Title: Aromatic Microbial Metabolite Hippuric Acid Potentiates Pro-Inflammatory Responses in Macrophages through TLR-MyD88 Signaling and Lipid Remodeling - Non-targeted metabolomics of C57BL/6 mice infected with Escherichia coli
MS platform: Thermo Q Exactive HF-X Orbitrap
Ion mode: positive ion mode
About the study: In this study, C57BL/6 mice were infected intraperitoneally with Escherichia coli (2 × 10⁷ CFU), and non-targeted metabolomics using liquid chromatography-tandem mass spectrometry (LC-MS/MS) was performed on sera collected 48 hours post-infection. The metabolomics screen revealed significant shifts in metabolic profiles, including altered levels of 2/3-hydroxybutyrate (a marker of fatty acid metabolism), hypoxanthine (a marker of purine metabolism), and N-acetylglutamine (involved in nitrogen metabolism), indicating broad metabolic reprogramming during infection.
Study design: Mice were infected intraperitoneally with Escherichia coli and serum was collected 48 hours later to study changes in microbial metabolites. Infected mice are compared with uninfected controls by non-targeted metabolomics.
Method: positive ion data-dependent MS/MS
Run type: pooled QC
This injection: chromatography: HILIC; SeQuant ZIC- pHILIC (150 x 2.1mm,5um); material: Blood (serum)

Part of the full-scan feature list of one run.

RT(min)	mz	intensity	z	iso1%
10.81	521.0221	6.2e5	2	83
10.86	305.0985	3.0e5	-	-
10.89	194.0851	5.3e6	-	-
10.89	176.9717	3.2e6	-	-
10.92	234.0776	1.1e6	-	-
10.93	187.0008	7.1e5	-	-
10.95	194.0851	6.1e6	-	-
10.95	171.1133	5.2e6	-	-
10.95	193.9984	3.2e6	-	-
10.95	613.1606	2.3e6	1	22
10.95	151.0969	1.7e6	-	-
10.95	669.0805	1.6e6	1	25
10.95	335.0438	9.9e5	-	-
10.95	308.0817	4.7e5	2	24
10.95	212.1027	4.1e5	-	-
10.96	307.0839	6.0e6	2	19
10.96	336.0414	4.7e5	-	-
10.98	276.1560	2.2e6	1	11
10.99	304.1622	3.5e6	1	11
10.99	152.1286	1.6e6	-	-
10.99	220.9356	3.0e5	-	-
11.01	198.9538	2.9e6	-	-
11.01	152.5849	6.8e5	-	-
11.01	741.0752	3.3e5	-	-
11.02	59.0607	4.2e6	-	-
11.05	149.0238	5.6e6	-	-
11.05	278.5731	6.4e5	2	28
11.05	176.9662	5.6e5	-	-
11.05	164.0673	4.8e5	-	-
11.07	198.9537	2.4e6	-	-
11.07	172.1337	2.1e6	-	-
11.07	370.0987	4.9e5	-	-
11.07	76.0759	3.6e5	-	-
11.08	123.0407	1.1e6	-	-
11.08	176.9754	7.8e5	-	-
11.11	149.0238	5.5e6	-	-
11.11	59.0607	5.0e6	-	-
11.11	61.0400	2.0e6	-	-
11.11	98.9845	9.7e5	-	-
11.11	314.9446	8.9e5	-	-
11.11	176.9670	8.1e5	-	-
11.11	257.9782	7.5e5	-	-
11.11	212.0902	5.2e5	-	-
11.11	273.9180	4.7e5	-	-
11.13	74.0966	2.0e6	-	-
11.13	192.0508	5.0e5	-	-
11.14	280.9943	3.1e6	1	10
11.14	239.9676	7.9e5	-	-
11.14	315.9425	6.7e5	-	-
11.14	249.0723	4.7e5	-	-
11.14	290.9446	4.3e5	-	-
11.15	195.1233	1.4e6	-	-
11.15	704.8646	7.8e5	-	-
11.15	144.9826	4.7e5	-	-
11.15	316.9401	3.4e5	-	-
11.17	415.9318	3.5e5	-	-
11.18	528.9004	2.9e6	-	-
11.18	550.8696	6.4e5	1	17
11.18	212.0900	5.5e5	-	-
11.18	240.1429	4.6e5	-	-
11.18	374.9054	4.6e5	-	-
11.18	186.0168	3.3e5	-	-
11.20	217.9984	6.4e6	-	-
11.20	149.0238	5.6e6	-	-
11.20	158.9611	2.5e6	-	-
11.20	199.9877	1.2e6	-	-
11.20	98.9845	1.0e6	-	-
11.20	168.9902	9.4e5	-	-
11.20	369.9624	7.3e5	-	-
11.23	61.0400	1.8e6	-	-
11.23	194.0035	4.3e5	-	-
11.23	337.9351	4.0e5	-	-
11.23	194.0024	3.4e5	-	-
11.24	114.0918	3.5e6	-	-
11.26	194.0851	5.6e6	-	-
11.26	118.0866	5.3e6	-	-
11.26	129.0186	2.1e6	-	-
11.26	188.1161	9.2e5	2	26
11.26	124.0873	4.1e5	-	-
11.27	176.9681	9.0e5	-	-
11.27	408.8556	4.8e5	-	-
11.27	387.9486	4.0e5	-	-
11.29	307.0076	1.1e6	-	-
11.29	212.0899	7.0e5	-	-
11.29	332.0054	3.2e5	-	-
11.30	289.9810	3.9e6	1	8
11.30	331.0077	2.4e6	1	10
11.30	176.9672	8.2e5	-	-
11.30	290.9789	5.7e5	-	-
11.30	256.0307	5.0e5	-	-
11.30	297.0574	4.9e5	-	-
11.30	265.9810	4.7e5	-	-
11.30	465.9453	4.1e5	-	-
11.32	194.0851	6.5e6	-	-
11.32	129.0186	2.6e6	1	5
11.32	139.0030	1.8e6	1	9
11.32	147.0292	1.2e6	-	-
11.32	111.0080	8.4e5	-	-
11.32	206.1525	8.2e5	2	24
11.32	424.9186	8.2e5	-	-
11.32	584.8202	6.6e5	-	-
11.32	124.0873	6.3e5	-	-
11.32	309.0031	4.5e5	-	-
11.33	149.0238	5.8e6	-	-
11.33	239.1396	3.5e6	-	-
11.33	215.0167	1.8e6	1	7
11.33	151.0969	1.7e6	-	-
11.33	193.0349	1.1e6	-	-
11.33	175.0243	4.9e5	-	-
11.33	157.0137	4.7e5	-	-
11.33	449.8822	3.5e5	-	-
11.34	170.0929	5.4e6	-	-
11.34	238.0926	4.2e5	-	-
11.34	136.1053	3.7e5	-	-
11.36	230.9907	3.3e5	-	-
11.39	59.0607	5.5e6	-	-
11.40	149.0237	5.1e6	-	-
11.40	205.1552	4.7e5	-	-
11.42	118.0866	5.6e6	-	-
11.42	109.1015	7.9e5	-	-
11.42	157.9889	3.4e5	-	-
11.43	88.0760	4.8e6	-	-
11.44	122.0815	5.3e6	-	-
11.44	60.0811	1.2e6	-	-
11.47	113.1609	1.2e6	-	-
11.49	105.1043	1.4e6	-	-
11.49	59.0733	4.2e5	-	-
11.50	170.0928	6.0e6	-	-
11.50	88.0760	4.8e6	-	-
11.50	114.0917	3.8e6	-	-
11.50	58.0655	2.0e6	-	-
11.51	60.0811	2.2e6	-	-
11.51	131.1182	1.9e6	-	-
11.51	104.4168	8.8e5	-	-
11.51	103.7991	7.8e5	-	-
11.51	113.5146	4.6e5	-	-
11.51	112.8145	3.7e5	-	-
11.53	104.1051	3.5e6	-	-
11.53	113.1613	1.5e6	-	-
11.53	124.0873	8.2e5	-	-
11.53	550.8823	7.4e5	-	-
11.53	113.1704	4.4e5	-	-
11.54	105.1043	1.8e6	-	-
11.54	112.1576	1.6e6	-	-
11.54	195.1232	1.3e6	-	-
11.54	104.1036	9.8e5	-	-
11.55	104.1041	1.2e6	-	-
11.55	104.1009	1.1e6	-	-
11.55	104.1199	3.7e5	-	-
11.57	68.1297	4.3e5	-	-
11.58	69.1375	1.1e6	-	-
11.58	114.1608	8.4e5	-	-
11.58	66.1156	4.3e5	-	-
11.61	59.0733	4.5e5	-	-
11.61	728.8098	3.4e5	-	-
11.64	59.0607	5.4e6	-	-
11.65	156.0772	2.2e6	-	-
11.68	59.0607	4.4e6	-	-
11.68	212.0899	5.0e5	-	-
11.70	149.0238	4.8e6	-	-
11.71	122.0815	6.0e6	-	-
11.71	265.1123	1.1e6	1	16
11.71	276.1964	7.0e5	1	21
11.73	194.0851	5.7e6	-	-
11.73	308.0916	7.2e5	-	-
11.74	104.1099	1.0e6	-	-
11.74	176.9760	6.0e5	-	-
11.75	193.9941	3.1e5	-	-
11.78	118.0866	5.6e6	-	-
11.78	88.0760	5.3e6	-	-
11.78	186.1606	3.7e5	-	-
11.80	59.0607	5.4e6	-	-
11.80	175.1447	4.0e6	-	-
11.80	126.1030	2.1e6	-	-
11.80	72.0810	8.2e5	-	-
11.83	176.9676	6.2e5	-	-
11.84	149.0238	5.3e6	-	-
11.84	109.0764	6.1e5	-	-
11.87	194.0851	5.6e6	-	-
11.87	61.0400	1.6e6	-	-
11.89	59.0607	5.0e6	-	-
11.89	151.0969	1.6e6	-	-
11.89	124.0873	1.2e6	-	-
11.90	176.9675	5.9e5	-	-
11.96	158.9611	1.2e6	-	-
11.97	194.0851	5.6e6	-	-
11.97	124.0873	9.7e5	1	7
11.97	116.0710	7.2e5	-	-
11.99	147.1132	2.1e6	1	7
11.99	151.6260	1.0e6	-	-
11.99	171.0963	6.3e5	-	-
11.99	176.9763	5.3e5	-	-
12.00	195.1233	1.2e6	-	-
12.00	62.0604	7.7e5	-	-
12.03	124.0873	1.1e6	1	6
12.05	122.0815	5.2e6	-	-
12.05	158.9611	1.2e6	-	-
12.06	198.9538	2.9e6	-	-
12.12	62.0604	6.3e6	-	-
12.12	149.0238	5.1e6	-	-
12.14	194.0851	5.4e6	-	-
12.15	176.9674	4.8e5	-	-
12.17	162.1641	9.3e5	2	15
12.17	212.0898	4.5e5	-	-
12.19	194.0851	5.6e6	-	-
12.19	179.1289	1.4e6	2	19
12.21	149.0238	5.0e6	-	-
12.21	189.1603	3.0e6	-	-
12.21	357.2503	1.5e6	1	18
12.22	176.9680	4.4e5	-	-
12.25	118.0866	5.8e6	-	-
12.25	194.0851	5.6e6	-	-
12.34	157.1340	3.7e5	-	-
12.36	394.8921	4.8e5	-	-
12.37	552.8462	7.7e5	-	-
12.38	130.0867	1.3e6	1	6
12.38	195.1233	1.1e6	-	-
12.38	84.0811	6.9e5	-	-
12.40	124.0873	8.5e5	-	-
12.40	176.9673	4.3e5	-	-
12.41	108.0559	1.1e6	-	-
12.44	165.0885	2.5e6	-	-
12.46	212.0898	4.7e5	-	-
12.47	61.0400	1.6e6	-	-
12.50	152.1286	1.9e6	-	-
12.50	254.9490	3.9e5	-	-
12.52	198.9537	3.0e6	-	-
12.56	122.0816	5.2e6	-	-
12.56	59.0607	5.2e6	-	-
12.58	118.0866	5.9e6	-	-
12.58	194.0851	5.4e6	-	-
12.58	165.0885	3.1e6	-	-
12.60	172.1337	2.0e6	-	-
12.62	171.1133	3.7e6	-	-
12.62	114.0917	3.7e6	-	-
12.63	194.0851	5.7e6	-	-
12.63	122.0816	5.2e6	-	-
12.63	149.0238	5.1e6	-	-
12.63	198.9538	3.0e6	-	-
12.65	98.9845	7.0e5	-	-
12.66	191.1396	1.7e6	1	10
12.68	61.0400	1.5e6	-	-
12.68	212.0899	5.2e5	-	-
12.69	59.0607	5.1e6	-	-
12.73	118.0795	5.0e5	-	-
12.75	195.1233	9.7e5	-	-
12.76	116.0710	5.3e6	-	-
12.76	149.0238	4.8e6	-	-
12.76	404.1759	1.1e6	1	21
12.78	202.5917	1.3e6	-	-
12.79	88.0760	5.6e6	-	-
12.79	194.0786	6.3e5	-	-
12.79	100.1124	3.2e5	-	-
12.81	122.0815	5.1e6	-	-
12.81	59.0607	5.0e6	-	-
12.81	72.0810	1.4e6	-	-
12.82	70.0654	4.6e5	-	-
12.84	165.0885	3.5e6	-	-
12.84	172.1337	2.0e6	-	-
12.84	115.0869	1.7e6	1	5
12.84	108.0559	1.6e6	-	-
12.84	253.0235	3.2e5	-	-
12.88	194.0850	5.7e6	-	-
12.88	170.0928	3.5e6	-	-
12.89	135.1020	5.2e6	-	-
12.89	149.0238	4.6e6	-	-
12.89	161.1289	2.8e6	-	-
12.89	114.0553	1.2e6	-	-
12.89	195.1232	9.2e5	-	-
12.92	59.0607	4.8e6	-	-
12.94	152.1285	1.6e6	-	-
12.94	61.0400	1.5e6	-	-
12.94	212.0899	4.0e5	-	-
12.95	194.0850	5.9e6	-	-
12.95	149.0237	4.7e6	-	-
12.95	195.1232	1.0e6	-	-
12.97	172.1336	2.0e6	-	-
12.97	86.0967	5.1e5	-	-
12.97	212.0902	5.0e5	-	-
12.98	59.0607	5.2e6	-	-
12.98	83.0606	8.2e5	-	-
13.01	151.0969	1.2e6	-	-
13.01	111.0556	1.2e6	-	-
13.01	84.0811	5.1e5	-	-
13.03	246.1818	4.6e6	1	10
13.03	110.0716	4.3e6	-	-
13.03	189.1351	1.5e6	1	8
13.03	130.0866	1.1e6	-	-
13.03	98.0967	1.0e6	-	-
13.03	123.5946	5.1e5	-	-
13.03	142.0867	4.1e5	-	-
13.04	194.0851	5.7e6	-	-
13.04	122.0815	5.1e6	-	-
13.04	72.0810	1.8e6	-	-
13.04	152.1285	1.7e6	-	-
13.04	91.0545	1.2e6	1	9
13.09	118.0866	5.8e6	-	-
13.09	149.0237	5.1e6	-	-
13.09	137.0713	1.2e6	-	-
13.10	88.0760	5.9e6	-	-
13.13	158.9611	8.8e5	-	-
13.14	165.0885	3.1e6	-	-
13.14	72.0810	2.2e6	-	-
13.16	59.0607	4.6e6	-	-
13.17	158.9611	8.7e5	-	-
13.20	194.0851	5.8e6	-	-
13.20	122.0815	5.2e6	-	-
13.20	171.1132	3.9e6	-	-
13.20	260.1723	1.4e6	1	13
13.26	176.9681	4.0e5	-	-
13.28	152.1285	1.8e6	-	-
13.29	137.0713	6.1e6	-	-
13.29	59.0607	4.1e6	-	-
13.29	165.0884	2.8e6	-	-
13.31	198.9537	3.5e6	-	-
13.31	176.9673	4.2e5	-	-
13.32	212.0897	4.7e5	-	-
13.34	138.0746	4.1e5	-	-
13.39	88.0759	5.7e6	-	-
13.39	122.0815	5.2e6	-	-
13.39	172.1336	2.0e6	-	-
13.41	108.0559	1.2e6	-	-
13.44	59.0607	4.9e6	-	-
13.47	84.0810	4.7e6	-	-
13.48	212.0987	1.3e6	-	-
13.48	212.1024	4.9e5	-	-
13.50	88.0759	5.8e6	-	-
13.50	151.0969	1.2e6	-	-
13.50	176.9763	4.1e5	-	-
13.51	194.0850	6.2e6	-	-
13.51	59.0607	4.5e6	-	-
13.51	128.0709	4.1e6	-	-
13.51	110.0716	3.9e6	-	-
13.51	214.0913	3.2e6	-	-
13.56	122.0815	4.3e6	-	-
13.56	212.0901	6.5e5	-	-
13.57	110.0716	3.7e6	-	-
13.57	99.0920	2.1e6	-	-
13.57	147.1175	3.8e5	-	-
13.58	129.1026	7.6e5	-	-
13.58	212.0895	5.5e5	-	-
13.61	155.1274	2.8e6	-	-
13.61	323.0772	9.3e5	-	-
13.61	137.1038	7.3e5	-	-
13.61	160.0609	4.7e5	-	-
13.61	169.0952	3.0e5	-	-
13.63	148.1165	4.7e6	1	2
13.63	99.0920	3.0e6	1	5
13.63	61.0400	1.3e6	-	-
13.63	82.0654	3.0e5	-	-
13.63	257.9333	3.0e5	-	-
13.64	149.0237	4.9e6	-	-
13.64	110.0716	4.1e6	-	-
13.64	102.0917	2.4e6	1	6
13.64	499.0416	1.5e6	1	8
13.64	90.0949	1.3e6	-	-
13.64	358.2012	8.6e5	1	18
13.64	144.0659	5.2e5	-	-
13.66	122.0815	4.9e6	-	-
13.66	165.0884	3.7e6	-	-
13.66	214.0914	3.3e6	-	-
13.66	100.0760	9.0e5	-	-
13.66	143.0819	5.5e5	-	-
13.66	345.0593	4.1e5	-	-
13.67	171.1133	3.9e6	-	-
13.67	675.0060	3.1e5	-	-
13.69	257.1534	8.1e5	1	13
13.69	212.1016	6.4e5	-	-
13.70	135.1019	5.6e6	-	-
13.71	194.0851	6.2e6	-	-
13.71	165.0885	2.7e6	-	-
13.73	149.0238	4.7e6	-	-
13.73	212.0901	5.1e5	-	-
13.76	113.1076	1.3e6	-	-
13.80	195.1233	8.8e5	-	-
13.82	194.0851	6.0e6	-	-
13.82	118.0866	5.9e6	-	-
13.82	176.9763	3.6e5	-	-
13.85	59.0607	5.2e6	-	-
13.85	74.0966	1.1e6	-	-
13.86	88.0760	6.5e6	-	-
13.86	113.1076	1.5e6	-	-
13.86	157.1340	3.3e5	-	-
13.91	185.1277	2.0e6	-	-
13.93	114.0917	3.7e6	-	-
13.96	149.0238	4.8e6	-	-
13.96	217.9984	2.2e6	-	-
13.96	70.0654	5.2e5	-	-
13.99	88.0760	6.1e6	-	-
13.99	194.0851	6.1e6	-	-
13.99	122.0815	4.2e6	-	-
13.99	176.1165	1.5e6	-	-
13.99	212.0905	4.3e5	-	-
13.99	136.1053	3.1e5	-	-
14.01	176.9672	3.6e5	-	-
14.02	462.1473	3.1e5	-	-
14.05	70.0654	8.2e5	-	-
14.05	60.0560	4.5e5	-	-
14.06	149.0238	4.9e6	-	-
14.06	59.0607	4.7e6	1	4
